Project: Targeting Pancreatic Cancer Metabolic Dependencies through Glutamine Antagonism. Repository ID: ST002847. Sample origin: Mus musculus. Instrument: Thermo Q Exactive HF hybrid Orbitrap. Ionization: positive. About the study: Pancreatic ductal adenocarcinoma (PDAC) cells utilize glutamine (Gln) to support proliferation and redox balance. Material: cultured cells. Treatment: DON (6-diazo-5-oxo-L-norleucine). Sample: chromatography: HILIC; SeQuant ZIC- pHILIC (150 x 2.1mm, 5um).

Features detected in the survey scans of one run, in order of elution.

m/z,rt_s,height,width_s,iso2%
733.5918,145,2.8e5,61,-
310.0412,145,1.8e5,18,-
716.5222,145,1.7e5,44,-
379.3198,145,1.7e5,25,-
334.3096,145,1.6e5,29,-
407.2781,145,1.4e5,20,-
78.0899,145,1.4e5,14,-
452.3934,145,1.1e5,38,-
850.2485,145,9.9e4,14,-
646.6119,145,9.8e4,35,-
261.1481,145,9.2e4,10,-
463.3775,145,8.8e4,10,-
637.5750,145,8.1e4,33,-
804.5514,145,8.0e4,16,-
764.5775,145,7.5e4,33,-
806.6248,145,6.8e4,12,-
78.0784,147,2.7e5,17,-
702.5049,147,2.6e5,23,-
676.4894,147,2.3e5,27,-
754.5364,147,2.2e5,25,-
435.3679,147,1.9e5,30,-
722.5950,147,1.7e5,38,-
728.5214,147,1.6e5,23,-
113.1326,147,1.5e5,16,-
842.6609,147,1.3e5,57,-
536.5026,147,1.3e5,25,-
367.3351,147,1.2e5,25,-
321.3144,147,1.2e5,27,-
78.0443,147,1.1e5,38,-
776.5780,147,1.1e5,23,-
714.5411,147,1.1e5,31,-
740.5206,147,1.1e5,48,-
800.5779,147,9.7e4,21,-
841.6491,147,9.1e4,33,-
722.5099,147,8.0e4,27,-
774.5635,147,7.4e4,22,-
78.0331,147,7.4e4,23,-
496.4194,147,6.7e4,14,-
352.3201,149,2.5e5,38,-
834.5975,149,2.2e5,47,-
